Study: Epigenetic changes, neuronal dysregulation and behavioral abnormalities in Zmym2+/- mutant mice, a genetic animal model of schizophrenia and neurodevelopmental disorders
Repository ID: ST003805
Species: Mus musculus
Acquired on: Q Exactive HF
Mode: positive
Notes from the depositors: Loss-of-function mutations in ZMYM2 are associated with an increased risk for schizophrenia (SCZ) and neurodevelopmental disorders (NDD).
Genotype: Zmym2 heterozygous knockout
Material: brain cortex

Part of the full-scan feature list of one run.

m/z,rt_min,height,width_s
186.222,5.33,4.4e5,3
136.062,5.34,4.4e5,4
466.534,5.34,3.4e5,3
108.081,5.34,2.7e5,7
289.293,5.35,2.9e6,14
125.071,5.35,2.3e6,5
124.087,5.35,1.6e6,10
244.263,5.35,6.6e5,23
166.098,5.35,6.2e5,8
182.985,5.35,4.3e5,21
574.161,5.35,3.1e5,3
147.076,5.35,3.1e5,11
140.107,5.35,4.5e5,2
165.114,5.35,3.0e5,16
286.274,5.36,3.6e5,27
100.076,5.36,2.2e6,10
198.185,5.36,1.7e6,2
358.331,5.36,3.0e5,26
330.300,5.37,8.9e5,30
86.060,5.37,2.9e5,29
196.170,5.37,9.4e5,1
140.107,5.38,4.5e5,2
146.980,5.38,7.2e5,5
589.173,5.39,5.4e5,4
306.081,5.39,1.7e6,5
384.115,5.39,7.4e5,5
285.096,5.39,5.4e5,3
186.222,5.39,4.8e5,5
114.066,5.39,4.2e5,7
550.629,5.39,2.7e5,4
198.185,5.39,1.7e6,4
567.190,5.39,1.2e6,4
196.170,5.39,9.3e5,4
322.054,5.40,9.3e5,5
158.027,5.40,6.3e5,4
496.509,5.41,2.0e6,3
123.056,5.41,6.8e5,1
153.054,5.41,4.1e5,4
71.023,5.41,3.6e5,4
204.087,5.41,2.7e5,1
290.296,5.41,2.6e5,16
317.324,5.41,1.5e6,23
285.096,5.41,7.2e5,2
231.135,5.41,4.5e5,8
71.024,5.41,2.9e5,4
140.107,5.42,3.9e5,4
542.515,5.42,4.1e5,3
204.087,5.42,3.2e5,2
468.478,5.43,1.5e6,3
144.982,5.43,1.3e6,4
216.086,5.43,5.1e5,48
86.283,5.43,4.4e5,2
666.640,5.44,6.4e5,3
696.650,5.44,1.9e6,3
86.283,5.45,7.5e5,4
694.634,5.45,6.6e5,3
86.283,5.45,4.6e5,3
86.394,5.45,3.8e5,4
86.059,5.45,2.6e5,4
196.170,5.46,5.6e5,2
198.185,5.46,1.0e6,1
638.608,5.46,8.9e5,3
668.619,5.47,2.5e6,3
772.527,5.47,4.2e5,3
666.603,5.47,3.0e5,3
780.589,5.48,1.9e6,3
779.576,5.48,7.2e5,6
762.542,5.48,5.8e5,3
83.168,5.48,5.8e5,2
412.415,5.49,4.9e5,3
610.576,5.49,3.7e5,3
83.280,5.49,2.6e5,3
640.587,5.49,1.1e6,3
790.537,5.51,2.7e6,4
88.060,5.51,6.1e5,4
88.061,5.51,3.8e5,4
83.169,5.51,3.4e5,2
88.171,5.51,2.8e5,4
85.393,5.52,4.9e5,1
778.538,5.53,4.0e5,4
796.584,5.54,1.2e6,4
85.393,5.54,5.7e5,3
85.394,5.54,3.8e5,3
756.590,5.54,2.8e5,4
85.505,5.54,2.7e5,4
100.076,5.54,1.1e6,5
144.982,5.55,5.9e5,2
84.946,5.55,4.6e5,3
728.559,5.56,2.4e6,4
730.575,5.56,9.8e5,4
755.578,5.56,3.1e5,5
754.537,5.56,2.6e5,3
84.945,5.56,4.5e5,4
146.980,5.56,3.4e5,3
726.544,5.57,9.5e5,4
738.507,5.57,2.7e5,4
198.185,5.57,9.5e5,3
204.087,5.58,4.3e5,6
152.057,5.58,5.9e5,2
700.527,5.58,4.6e5,4
146.980,5.59,5.9e5,2
746.571,5.59,1.6e6,4
742.539,5.59,7.8e5,4
152.057,5.60,5.1e5,9
158.027,5.60,4.2e5,4
244.079,5.60,4.8e5,5
123.056,5.60,4.3e5,7
186.222,5.61,2.9e5,4
144.982,5.61,1.5e6,4
158.027,5.62,3.9e5,1
198.185,5.62,1.2e6,3
674.511,5.62,2.7e5,4
716.522,5.63,1.0e6,4
125.071,5.64,9.4e5,4
704.559,5.64,5.4e5,4
146.980,5.64,7.1e5,3
344.228,5.65,7.3e5,5
690.506,5.66,3.1e5,4
125.071,5.67,1.1e6,6
123.056,5.68,5.9e5,19
146.980,5.68,8.2e5,3
360.362,5.68,5.8e5,4
358.331,5.68,3.4e5,17
118.065,5.68,3.1e5,17
198.185,5.69,1.5e6,4
600.484,5.69,8.8e5,3
570.473,5.69,3.8e5,3
788.543,5.69,2.8e5,4
242.284,5.69,5.9e5,3
166.098,5.69,4.2e5,7
100.076,5.70,1.9e6,4
100.076,5.71,1.8e6,1
186.222,5.71,6.6e5,2
166.098,5.72,4.4e5,1
332.331,5.73,2.6e6,3
182.985,5.73,4.1e5,7
144.982,5.74,1.9e6,8
572.452,5.74,6.5e5,3
140.107,5.74,3.6e5,14
198.186,5.74,1.5e6,3
198.185,5.75,1.5e6,1
330.300,5.75,1.1e6,19
166.098,5.75,4.6e5,3
146.980,5.76,9.1e5,1
118.065,5.76,3.2e5,6
136.062,5.76,1.7e6,3
114.066,5.76,3.8e5,13
270.315,5.77,1.9e6,3
165.114,5.77,6.7e5,2
146.980,5.77,9.1e5,1
304.300,5.78,2.9e6,3
148.061,5.78,3.1e5,7
198.185,5.79,1.6e6,2
374.363,5.79,4.3e5,3
146.980,5.79,9.7e5,1
186.222,5.80,7.9e5,6
432.368,5.80,4.5e5,4
269.088,5.81,5.8e5,19
286.274,5.81,4.4e5,21
309.326,5.81,1.6e6,3
146.980,5.81,1.0e6,2
318.328,5.81,2.8e5,23
242.284,5.82,2.5e6,3
166.098,5.82,5.4e5,3
182.985,5.82,5.2e5,8
314.342,5.82,3.3e5,3
198.185,5.82,1.6e6,3
125.071,5.82,9.9e5,8
186.222,5.82,7.7e5,2
288.298,5.82,2.8e5,21
455.421,5.82,2.5e5,4
368.425,5.83,2.3e6,3
118.065,5.83,2.9e5,1
165.114,5.83,1.3e6,4
158.027,5.83,5.3e5,52
146.980,5.84,1.0e6,1
444.405,5.84,1.1e6,3
369.428,5.84,5.8e5,3
332.279,5.84,4.2e5,4
346.331,5.84,3.0e5,4
100.076,5.85,2.1e6,7
244.263,5.85,1.3e6,24
372.347,5.85,1.2e6,3
404.337,5.85,2.9e5,4
159.028,5.85,2.6e5,11
288.282,5.86,2.8e5,6
286.310,5.86,8.1e5,3
144.982,5.87,2.4e6,8
288.254,5.87,1.8e6,4
310.310,5.87,6.4e5,3
258.108,5.87,2.7e5,4
112.051,5.87,4.3e5,3
214.253,5.87,3.4e5,3
146.980,5.88,1.1e6,3
302.269,5.88,2.7e5,5
358.368,5.88,9.5e5,3
340.393,5.88,4.7e5,3
417.377,5.88,2.8e5,4
144.982,5.89,2.5e6,2
284.295,5.89,1.2e6,3
386.363,5.89,4.3e5,3
796.585,5.89,3.8e5,3
166.098,5.89,5.8e5,3
458.420,5.89,3.4e5,3
198.185,5.90,1.7e6,26
124.087,5.90,1.5e6,1
186.222,5.90,1.4e6,2
166.072,5.90,1.2e6,2
290.296,5.90,5.6e5,27
344.316,5.90,9.6e5,3
196.170,5.90,9.2e5,29
272.295,5.90,5.7e5,17
317.324,5.91,2.9e6,24
146.980,5.91,1.2e6,1
258.279,5.91,1.6e6,2
298.274,5.91,7.4e5,1
100.076,5.92,2.1e6,7
118.065,5.92,3.1e5,39
224.113,5.92,2.9e5,12
166.072,5.92,1.2e6,3
258.279,5.93,1.7e6,2
388.342,5.93,3.5e5,4
330.336,5.93,5.0e5,6
304.284,5.93,3.1e5,12
312.362,5.94,4.1e5,3
388.254,5.94,6.3e5,4
165.114,5.95,2.0e6,8
137.046,5.95,1.2e6,2
280.263,5.95,7.0e5,3
200.237,5.95,2.7e5,3
146.980,5.95,1.2e6,2
112.051,5.96,1.0e6,1
182.985,5.96,6.6e5,6
307.044,5.96,3.2e5,11
213.114,5.96,2.6e5,18
400.378,5.96,2.8e6,3
246.095,5.96,3.1e5,7
428.373,5.96,1.3e6,3
244.227,5.97,9.4e5,3
291.070,5.97,3.4e5,12
288.299,5.97,2.8e5,14
416.373,5.97,1.5e6,3
72.566,5.98,6.4e5,4
72.567,5.98,5.2e5,4
324.230,5.98,3.3e5,4
124.087,5.99,1.7e6,6
266.075,6.00,1.3e6,2
746.569,6.00,3.5e5,3
72.071,6.00,3.5e5,18
72.072,6.00,2.8e5,17
284.331,6.00,1.0e6,3
554.288,6.00,4.4e5,3
282.049,6.01,6.3e5,2
111.092,6.01,5.3e5,5
473.333,6.01,3.1e5,2
74.096,6.01,2.7e5,26
214.253,6.01,2.6e6,3
372.347,6.01,2.3e6,3
100.076,6.02,2.1e6,4
266.075,6.03,1.8e6,6
146.980,6.03,1.1e6,3
509.160,6.03,8.1e5,4
288.254,6.03,5.2e5,3
108.081,6.03,2.6e5,36
124.087,6.03,2.1e6,4
388.342,6.03,6.1e5,3
318.300,6.03,4.8e5,4
245.090,6.04,2.9e5,5
144.982,6.04,2.7e6,9
113.054,6.04,1.2e6,3
282.049,6.04,6.9e5,5
194.093,6.05,4.4e5,8
116.107,6.05,4.2e5,4
113.048,6.05,3.1e5,5
146.980,6.05,1.4e6,1
272.150,6.06,6.1e5,32
114.066,6.06,5.4e5,21
374.326,6.06,2.7e6,3
166.098,6.06,6.1e5,8
444.368,6.06,3.6e5,3
360.150,6.06,2.7e5,6
116.107,6.07,5.6e5,1
141.959,6.07,4.0e5,29
188.201,6.08,4.4e5,3
344.316,6.08,3.6e5,3
262.238,6.08,2.9e5,4
146.980,6.09,1.7e6,2
365.105,6.10,1.8e6,4
277.089,6.10,1.6e6,3
182.985,6.10,6.3e5,11
291.070,6.10,3.2e5,3
381.079,6.10,3.1e5,4
137.046,6.11,1.4e6,3
293.063,6.11,4.3e5,3
159.028,6.11,2.9e5,3
126.022,6.11,1.6e6,1
123.056,6.11,6.5e5,17
268.104,6.11,4.0e5,6
307.044,6.11,2.6e5,3
130.159,6.11,2.0e6,1
182.191,6.12,6.1e5,2
137.046,6.12,9.6e5,2
100.076,6.13,2.1e6,5
146.980,6.13,2.0e6,2
101.071,6.13,3.4e5,10
346.295,6.13,3.2e5,3
165.114,6.14,2.3e6,9
231.135,6.14,9.5e5,55
471.183,6.14,4.3e5,3
455.188,6.15,3.9e5,2
116.107,6.15,1.3e6,8
111.092,6.15,9.0e5,14
203.139,6.15,2.8e5,3
137.046,6.16,1.3e6,2
228.098,6.16,1.1e6,3
258.108,6.16,3.1e5,3
108.011,6.17,2.3e6,2
334.295,6.17,1.4e6,3
318.300,6.17,7.0e5,3
288.253,6.17,4.1e5,3
244.227,6.17,3.1e5,3
143.049,6.18,1.5e6,2
167.049,6.18,1.2e6,2
252.036,6.19,1.2e6,5
167.049,6.20,1.9e6,3
759.607,6.20,3.0e5,3
122.097,6.20,2.9e5,36
80.964,6.20,2.6e5,4
150.000,6.20,2.5e5,7
143.049,6.20,2.2e6,2
688.587,6.20,1.2e6,3
168.044,6.20,3.5e5,4
127.022,6.21,3.1e6,6
751.094,6.21,1.7e6,4
127.019,6.21,1.5e6,6
689.088,6.21,4.9e5,3
697.100,6.21,4.4e5,4
518.093,6.21,6.8e5,4
252.033,6.21,3.3e5,3
128.026,6.22,2.5e6,5
116.107,6.22,1.4e6,1
530.325,6.22,7.1e5,7
432.280,6.22,3.7e5,5
273.018,6.22,2.7e5,8
466.329,6.22,1.7e6,4
224.113,6.22,7.2e5,6
146.980,6.23,2.3e6,2
125.091,6.23,8.6e5,4
251.044,6.23,6.0e5,5
629.079,6.23,3.3e5,4
254.036,6.23,3.0e5,2
531.328,6.25,2.6e5,4
103.956,6.25,4.3e5,3
112.051,6.26,1.7e6,1
773.077,6.26,3.6e5,6
86.060,6.26,3.3e5,11
137.046,6.26,1.9e6,2
116.107,6.27,2.1e6,1
464.314,6.27,1.8e6,4
108.011,6.27,1.6e6,2
103.956,6.27,5.7e5,1
236.165,6.27,1.7e6,3
101.071,6.27,1.1e6,2
398.033,6.27,9.3e5,8
150.058,6.27,2.7e5,5
207.124,6.27,2.5e5,20
112.051,6.28,2.3e6,2
240.109,6.28,7.8e5,4
187.999,6.28,2.6e5,16
523.048,6.28,6.0e5,6
269.088,6.28,5.2e5,7
145.986,6.28,4.6e5,8
163.978,6.28,4.4e5,9
304.248,6.28,4.2e5,5
105.954,6.28,2.9e5,6
121.967,6.28,2.6e5,6
165.114,6.29,2.2e6,5
570.283,6.29,1.8e6,4
147.077,6.29,7.4e5,3
244.093,6.29,1.8e6,7
144.175,6.29,5.0e5,3
137.046,6.30,2.7e6,3
148.061,6.30,2.6e6,2
156.138,6.30,4.7e5,45
284.099,6.30,4.0e5,6
84.044,6.30,3.1e5,14
100.076,6.30,2.1e6,10
111.092,6.30,1.2e6,5
184.074,6.30,5.3e5,8
118.087,6.30,3.7e5,19
125.084,6.30,3.1e5,3
127.073,6.30,4.2e5,4
116.107,6.31,2.1e6,5
148.061,6.31,2.4e6,2
204.056,6.31,1.6e6,2
265.082,6.31,4.6e5,3
134.045,6.31,2.9e5,6
104.071,6.31,2.9e5,12
383.116,6.32,7.8e5,4
137.046,6.33,2.2e6,2
